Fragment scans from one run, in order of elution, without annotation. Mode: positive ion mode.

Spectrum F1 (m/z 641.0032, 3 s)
518.004 7
540.016 7
582.019 17
602.023 100
603.021 14
641.012 6

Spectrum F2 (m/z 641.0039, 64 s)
517.999 5
582.018 9
602.024 100
603.024 11
622.030 6
637.977 5
641.005 8

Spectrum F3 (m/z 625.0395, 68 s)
477.988 4
540.006 10
558.016 4
622.029 100
623.032 17

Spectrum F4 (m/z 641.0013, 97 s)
518.006 6
540.010 8
562.016 6
582.013 11
602.023 100
603.029 12
622.038 5
641.002 10

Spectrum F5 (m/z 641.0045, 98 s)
455.991 6
517.996 5
582.016 11
583.018 5
602.022 100
603.021 16
637.969 5

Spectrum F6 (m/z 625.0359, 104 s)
477.989 4
540.006 10
558.017 4
622.029 100
623.032 17

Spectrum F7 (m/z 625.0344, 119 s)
477.988 4
540.005 10
558.017 4
622.029 100
623.032 18

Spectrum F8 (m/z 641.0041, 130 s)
517.999 6
540.010 10
582.017 9
602.025 100
603.020 8
641.005 6

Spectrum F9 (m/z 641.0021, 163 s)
260.117 5
518.000 9
540.004 6
541.997 5
582.007 6
602.021 100
603.020 9
617.976 6
622.032 8
641.007 13

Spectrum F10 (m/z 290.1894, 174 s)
81.072 22
82.073 6
84.082 18
99.046 9
101.025 12
102.092 87
123.116 39
145.049 85
146.053 7
197.014 5
202.107 100
203.109 11
228.121 9
284.189 7

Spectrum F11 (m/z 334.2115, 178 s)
86.062 6
96.083 6
98.061 10
124.075 63
125.079 9
164.106 100
165.108 8
202.107 3
209.126 4
249.159 8
331.217 6

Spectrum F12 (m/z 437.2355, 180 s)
110.071 15
120.080 14
129.103 6
166.064 4
195.090 4
235.118 4
285.129 5
313.206 5
331.219 4
437.234 100

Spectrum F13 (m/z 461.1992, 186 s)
89.062 3
133.085 2
459.182 28
461.200 100

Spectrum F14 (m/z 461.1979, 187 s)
133.086 3
459.116 3
459.184 55
461.198 100

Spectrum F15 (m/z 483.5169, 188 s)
72.084 3
84.083 8
86.099 16
129.101 23
159.091 11
170.060 4
185.165 3
186.128 4
315.150 4
481.262 100

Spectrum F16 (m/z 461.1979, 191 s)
257.103 4
271.116 4
459.184 11
461.199 100

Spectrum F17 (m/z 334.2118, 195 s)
79.055 4
86.062 8
96.082 9
98.061 16
124.076 57
125.080 9
136.058 4
136.111 5
164.106 100
165.109 12
202.108 4
209.125 6
249.159 4
294.915 3

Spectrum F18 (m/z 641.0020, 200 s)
120.080 8
393.969 7
455.982 7
518.010 9
538.005 6
540.002 7
582.015 11
602.023 100
603.023 10
622.032 8
637.975 6
638.273 7
641.001 5

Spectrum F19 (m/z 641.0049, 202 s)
129.101 5
517.997 5
582.013 7
602.023 100
603.029 16
637.254 5
637.979 6
638.271 7
639.279 6
641.004 6

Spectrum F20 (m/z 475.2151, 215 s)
475.111 4
475.214 100

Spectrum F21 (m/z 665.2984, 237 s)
84.049 2
86.097 4
110.070 2
120.079 3
129.101 7
136.077 3
140.068 2
248.159 3
475.216 4
602.023 3
622.026 13
665.299 100

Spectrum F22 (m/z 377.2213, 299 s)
331.222 6
375.207 11
377.219 100

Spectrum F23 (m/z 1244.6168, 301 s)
120.081 47
213.087 16
258.144 63
270.108 24
355.122 20
385.134 24
426.234 30
549.188 18
554.329 17
567.206 100
568.210 30
698.243 23
812.416 18
1039.550 16

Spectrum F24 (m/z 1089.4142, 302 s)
86.098 23
120.081 100
230.113 20
258.145 72
270.107 18
355.126 21
385.133 23
426.228 21
549.188 24
567.205 78
568.208 26
698.242 20
812.408 27
1039.537 25

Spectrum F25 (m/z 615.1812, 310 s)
377.218 3
540.001 3
556.169 8
557.169 4
558.169 3
559.139 15
612.358 4
613.371 7
615.179 100

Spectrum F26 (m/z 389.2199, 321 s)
389.219 100

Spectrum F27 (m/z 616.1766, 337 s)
498.154 1
540.003 2
555.168 2
556.171 1
557.164 28
558.015 1
558.167 10
559.169 2
614.182 7
616.177 100

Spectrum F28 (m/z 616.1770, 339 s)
498.150 1
555.168 2
557.164 32
558.166 13
559.170 2
614.182 7
616.177 100

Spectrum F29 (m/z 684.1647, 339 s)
498.148 6
521.141 49
522.143 18
539.157 8
579.144 6
594.168 47
595.169 22
596.168 5
612.181 11
613.182 7
654.179 6
656.169 100
657.172 44
658.172 7

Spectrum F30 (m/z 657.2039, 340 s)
557.164 11
558.168 4
614.181 8
616.178 100
617.180 44
618.183 8

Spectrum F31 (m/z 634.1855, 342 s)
437.193 11
518.136 5
557.163 12
558.161 5
573.164 8
574.172 6
590.163 5
591.170 5
614.183 6
616.176 100
617.178 39
618.189 9
632.173 26
634.179 10

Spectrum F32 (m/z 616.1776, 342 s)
498.150 1
555.168 3
557.164 35
558.167 13
559.169 2
614.182 7
616.177 100

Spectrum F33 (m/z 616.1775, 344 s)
498.150 1
555.169 2
557.164 35
558.167 13
559.170 2
614.182 7
616.178 100

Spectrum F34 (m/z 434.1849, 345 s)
91.056 4
107.087 24
111.046 4
119.086 100
120.087 6
129.054 5
133.065 44
134.069 4
135.080 67
136.084 5
153.033 4
166.039 6
175.043 6
303.120 13

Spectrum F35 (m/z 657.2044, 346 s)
557.164 10
558.168 4
614.182 7
615.185 3
616.178 100
617.181 43
618.183 8

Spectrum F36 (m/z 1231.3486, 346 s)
571.179 19
572.181 8
613.172 7
614.172 3
615.170 100
616.174 50
617.179 15
1229.344 7
1231.344 56

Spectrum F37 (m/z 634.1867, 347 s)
437.190 4
557.162 13
558.161 6
573.166 5
604.159 4
614.180 7
615.181 4
616.177 100
617.178 38
618.180 10
628.146 4
631.150 5
632.172 20
634.182 12

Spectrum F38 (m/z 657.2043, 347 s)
557.163 10
558.166 4
614.181 7
616.177 100
617.180 44
618.183 8

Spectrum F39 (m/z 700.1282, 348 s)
184.072 8
437.193 15
654.129 11
663.133 10
663.635 8
670.141 7
672.135 100
673.139 43
674.139 9
679.164 6
688.145 6
690.145 92
691.147 32
692.154 9

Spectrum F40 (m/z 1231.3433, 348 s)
498.151 3
571.180 21
572.182 6
613.174 8
614.174 4
615.169 100
616.173 53
617.176 14
1229.348 8
1231.342 50

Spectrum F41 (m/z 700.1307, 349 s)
437.188 20
614.161 7
660.170 13
663.135 14
670.139 6
672.134 100
673.140 42
674.141 6
675.157 7
678.152 7
688.147 12
690.144 91
691.144 43
692.146 13

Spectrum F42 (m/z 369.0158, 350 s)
85.030 36
97.968 22
115.977 9
133.989 15
166.016 8
268.259 9
324.076 10
325.073 16
329.058 23
337.073 100
338.072 9
346.078 24
348.089 7

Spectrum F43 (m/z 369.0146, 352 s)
97.966 31
115.978 23
133.989 14
247.930 18
268.258 11
313.948 12
325.075 12
329.061 18
331.950 11
337.070 100
346.076 27

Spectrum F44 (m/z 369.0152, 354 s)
97.969 32
115.977 20
133.987 10
247.932 10
316.071 11
329.055 29
337.072 100
346.076 21

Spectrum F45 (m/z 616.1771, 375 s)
498.146 1
540.003 1
555.166 2
557.164 32
558.013 1
558.165 12
559.170 2
572.151 1
614.180 7
616.178 100

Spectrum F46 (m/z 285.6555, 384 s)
104.108 67
112.991 26
124.999 21
131.002 24
136.930 30
154.941 31
172.951 19
180.957 18
184.073 100
190.964 20
198.968 34
210.968 19
216.977 43
228.975 27

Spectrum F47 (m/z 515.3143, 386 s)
86.098 7
104.108 38
105.111 3
146.982 23
184.073 5
313.272 24
314.276 4
459.248 100
460.250 19
478.331 5

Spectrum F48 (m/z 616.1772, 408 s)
413.976 3
415.975 2
433.293 2
455.989 3
475.988 3
477.994 5
540.003 12
555.164 2
557.162 30
558.020 4
558.166 14
559.168 5
614.179 8
616.175 100

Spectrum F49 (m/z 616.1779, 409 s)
184.072 3
393.968 6
455.988 4
457.981 3
475.997 3
477.984 4
540.008 21
555.164 3
557.164 31
558.011 3
558.173 9
559.163 3
614.179 6
616.178 100

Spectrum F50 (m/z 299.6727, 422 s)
104.106 34
112.991 11
124.999 25
131.001 23
136.932 13
149.011 18
154.941 23
162.945 12
184.073 100
190.964 15
198.968 24
210.968 16
216.977 32
228.978 24

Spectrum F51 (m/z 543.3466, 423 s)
86.098 6
104.108 31
146.982 15
341.305 22
487.280 100
488.284 19

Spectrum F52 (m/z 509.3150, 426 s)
367.324 9
368.321 4
507.303 14
509.316 100

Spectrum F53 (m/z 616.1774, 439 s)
351.962 5
415.973 6
475.990 7
477.991 13
540.006 24
555.168 8
557.167 30
558.018 14
558.165 8
614.195 6
616.177 100

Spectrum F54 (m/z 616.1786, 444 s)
184.073 10
331.953 9
476.001 8
477.988 14
533.333 15
540.002 19
557.164 24
558.016 12
558.156 14
613.408 31
613.907 18
614.181 11
614.403 7
616.177 100

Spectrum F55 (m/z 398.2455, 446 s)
125.000 8
184.074 9
337.205 8
396.234 5
398.246 100

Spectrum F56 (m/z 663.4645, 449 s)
184.072 18
285.339 4
663.465 100

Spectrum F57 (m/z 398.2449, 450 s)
184.073 5
331.210 4
337.205 13
338.212 3
396.227 3
398.245 100

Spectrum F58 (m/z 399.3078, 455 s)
84.048 1
124.998 1
163.015 1
175.015 2
184.072 2
201.128 1
231.077 2
337.205 3
343.208 1
399.308 100

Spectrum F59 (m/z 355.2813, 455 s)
184.074 11
264.268 7
303.182 3
335.188 4
355.282 100

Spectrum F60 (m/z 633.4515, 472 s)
184.072 10
226.951 8
311.295 5
353.270 9
633.457 100

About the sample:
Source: Mus musculus
Acquired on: impact
Preparation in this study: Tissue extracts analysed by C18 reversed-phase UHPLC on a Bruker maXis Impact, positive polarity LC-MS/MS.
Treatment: Candida colonization
Material: vagina
Method: C18 RP-UHPLC positive maXis Impact
